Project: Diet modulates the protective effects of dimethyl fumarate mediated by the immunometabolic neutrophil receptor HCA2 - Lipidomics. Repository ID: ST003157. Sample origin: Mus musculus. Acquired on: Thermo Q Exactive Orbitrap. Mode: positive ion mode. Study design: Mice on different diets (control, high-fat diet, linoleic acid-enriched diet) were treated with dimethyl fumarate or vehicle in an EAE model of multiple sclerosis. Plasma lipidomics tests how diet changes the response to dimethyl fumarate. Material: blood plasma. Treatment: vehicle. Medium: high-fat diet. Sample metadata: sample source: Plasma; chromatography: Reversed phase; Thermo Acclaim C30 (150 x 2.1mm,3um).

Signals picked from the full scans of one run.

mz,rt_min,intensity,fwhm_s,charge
834.026,2.92,1.4e6,11,2
963.597,2.92,1.3e6,14,-
920.576,2.92,1.1e6,16,-
833.023,2.92,1.1e6,20,-
723.208,2.96,7.3e6,20,1
534.292,2.96,6.1e6,20,1
745.471,2.96,5.5e6,17,-
756.227,2.96,5.2e6,25,2
734.214,2.96,5.0e6,20,2
972.606,2.96,4.7e6,20,3
778.240,2.96,4.6e6,23,2
722.956,2.96,4.3e6,20,2
871.892,2.96,4.2e6,29,-
766.983,2.96,3.9e6,28,1
767.233,2.96,3.8e6,23,2
629.742,2.96,3.4e6,12,3
679.182,2.96,3.0e6,31,-
979.623,2.96,2.8e6,20,2
552.341,2.96,2.6e6,11,-
615.067,2.96,2.6e6,20,3
659.093,2.96,2.6e6,25,3
849.528,2.96,2.5e6,34,3
957.610,2.96,2.5e6,28,2
959.945,2.96,2.5e6,17,-
1081.638,2.96,2.3e6,32,-
987.283,2.96,2.3e6,33,3
789.748,2.96,2.1e6,20,-
890.558,2.96,1.8e6,23,3
1031.976,2.96,1.8e6,17,-
1002.138,2.96,1.8e6,12,-
712.704,2.96,1.8e6,33,-
949.258,2.96,1.5e6,14,-
879.883,2.96,1.5e6,23,-
989.295,2.96,1.4e6,17,-
1007.288,2.96,1.4e6,14,-
863.319,2.96,1.3e6,12,-
993.283,2.96,1.3e6,11,3
1340.331,2.96,1.3e6,25,-
928.581,3.02,9.3e6,23,3
943.256,3.02,8.9e6,25,3
870.883,3.02,8.7e6,23,3
957.931,3.02,6.7e6,25,3
891.571,3.02,6.2e6,17,2
869.558,3.02,6.0e6,20,2
767.486,3.02,5.9e6,37,1
856.545,3.02,5.5e6,34,3
847.545,3.02,5.1e6,20,2
915.918,3.02,5.1e6,20,-
913.584,3.02,5.0e6,14,2
841.869,3.02,4.2e6,34,3
935.597,3.02,4.0e6,20,2
744.969,3.02,3.7e6,28,1
835.188,3.02,3.1e6,26,3
700.943,3.02,3.1e6,40,2
864.541,3.02,3.0e6,26,3
886.902,3.02,2.7e6,17,-
678.931,3.02,2.6e6,28,2
1001.957,3.02,2.4e6,17,3
916.253,3.02,2.4e6,25,-
923.242,3.02,2.3e6,17,-
712.955,3.02,2.3e6,22,-
893.891,3.02,2.3e6,23,3
878.881,3.02,2.1e6,34,3
689.937,3.02,2.1e6,33,1
908.899,3.02,2.1e6,29,-
1230.266,3.02,2.1e6,20,-
872.228,3.02,2.0e6,29,-
1298.318,3.02,1.7e6,17,-
735.472,3.02,1.7e6,25,-
905.233,3.02,1.6e6,46,-
937.916,3.02,1.5e6,23,-
960.278,3.02,1.4e6,14,3
865.544,3.02,1.2e6,20,-
814.503,3.02,1.2e6,17,-
916.588,3.02,1.1e6,20,-
841.533,3.06,7.5e6,23,-
825.533,3.06,4.7e6,20,2
701.195,3.06,4.6e6,28,1
803.519,3.06,3.0e6,26,2
820.848,3.06,2.5e6,17,1
1317.816,3.06,2.4e6,17,2
1208.254,3.06,2.3e6,17,-
1295.805,3.06,2.1e6,23,2
798.180,3.06,2.1e6,23,-
861.544,3.06,2.0e6,28,-
901.913,3.06,1.9e6,20,-
701.697,3.06,1.9e6,22,2
765.983,3.06,1.5e6,17,2
934.584,3.06,1.4e6,25,3
1056.639,3.06,1.2e6,20,-
1076.676,3.06,1.1e6,26,-
1014.151,3.11,5.4e6,14,-
791.163,3.11,2.6e6,29,-
1273.789,3.11,2.6e6,20,-
1252.779,3.11,2.5e6,20,-
1362.846,3.11,1.7e6,17,-
886.233,3.16,7.4e6,23,-
496.288,3.16,5.6e6,14,-
796.503,3.16,5.4e6,40,3
1029.623,3.16,5.1e6,23,1
886.568,3.16,4.0e6,28,-
1274.818,3.16,3.3e6,20,-
712.453,3.16,3.2e6,37,-
1229.764,3.16,2.4e6,23,-
864.205,3.16,2.4e6,40,-
817.517,3.16,2.1e6,20,-
842.877,3.16,1.9e6,17,-
1406.869,3.16,1.6e6,20,-
832.193,3.16,1.5e6,23,3
825.853,3.20,9.8e6,26,3
811.178,3.20,7.7e6,31,3
1534.994,3.20,6.6e6,14,1
454.290,3.20,6.6e6,15,-
856.207,3.20,6.3e6,29,-
781.827,3.20,5.3e6,20,3
812.855,3.20,3.6e6,21,-
842.541,3.20,3.1e6,23,-
834.855,3.20,3.0e6,29,1
1163.726,3.20,2.9e6,17,2
1075.670,3.20,2.8e6,29,-
820.180,3.20,2.8e6,21,3
850.198,3.20,2.6e6,31,-
1141.713,3.20,2.6e6,20,2
805.504,3.20,2.3e6,23,3
828.201,3.20,2.1e6,17,-
1120.200,3.20,2.1e6,20,-
1185.738,3.20,2.0e6,20,2
806.851,3.20,1.7e6,20,-
781.505,3.20,1.6e6,17,-
1026.657,3.20,1.4e6,26,-
511.386,3.25,4.7e6,15,-
767.822,3.25,3.8e6,17,1
767.152,3.25,3.5e6,26,1
752.477,3.25,2.6e6,23,3
1098.187,3.25,2.3e6,12,-
1207.751,3.25,2.1e6,21,-
821.186,3.25,2.0e6,23,3
1274.295,3.25,2.0e6,31,-
790.829,3.25,1.7e6,34,-
1011.648,3.25,1.5e6,25,-
551.378,3.31,9.5e6,14,1
1069.185,3.31,4.9e6,17,-
777.167,3.31,3.7e6,14,3
791.841,3.31,2.6e6,14,3
1090.693,3.31,2.6e6,14,2
737.802,3.31,2.0e6,25,3
723.126,3.31,1.7e6,14,-
757.150,3.31,1.6e6,12,-
761.814,3.31,1.6e6,32,-
1112.709,3.31,1.5e6,12,-
733.141,3.35,8.6e6,17,3
747.817,3.35,6.6e6,17,3
487.349,3.35,6.6e6,17,1
560.308,3.35,5.5e6,12,-
762.492,3.35,4.0e6,23,3
901.583,3.35,2.9e6,23,2
492.305,3.35,2.4e6,14,-
636.418,3.35,2.4e6,20,3
309.277,3.35,2.2e6,37,-
945.611,3.35,2.1e6,12,2
651.093,3.35,1.9e6,14,3
695.119,3.35,1.4e6,8,-
742.475,3.35,1.2e6,17,-
612.320,3.35,1.2e6,8,-
731.797,3.35,8.6e5,17,-
776.155,3.35,7.1e5,14,3
1024.657,3.40,6.2e6,17,2
848.509,3.40,4.8e6,20,2
1046.667,3.40,4.4e6,14,2
480.306,3.40,3.9e6,11,-
879.571,3.40,3.9e6,17,2
892.536,3.40,3.4e6,17,2
884.021,3.40,2.5e6,14,2
914.549,3.40,2.4e6,11,2
923.597,3.40,2.3e6,17,2
680.778,3.40,2.1e6,17,-
906.035,3.40,2.0e6,11,2
928.091,3.40,2.0e6,16,1
665.768,3.40,2.0e6,11,3
936.561,3.40,1.4e6,17,-
973.121,3.40,8.7e5,11,-
956.557,3.40,6.6e5,16,-
826.496,3.44,6.7e6,14,2
817.982,3.44,4.9e6,17,2
870.523,3.44,4.7e6,17,2
857.557,3.44,4.1e6,28,2
839.996,3.44,3.4e6,17,2
773.957,3.44,3.0e6,16,2
862.008,3.44,2.7e6,14,2
621.742,3.44,2.4e6,17,3
906.079,3.44,2.4e6,19,2
562.345,3.44,1.9e6,11,-
607.067,3.44,1.7e6,14,3
950.105,3.44,1.7e6,19,2
480.342,3.49,7.4e6,14,1
570.350,3.49,4.8e6,16,1
804.483,3.49,4.4e6,19,2
795.970,3.49,4.0e6,16,2
835.545,3.49,3.7e6,16,2
813.532,3.49,2.9e6,22,2
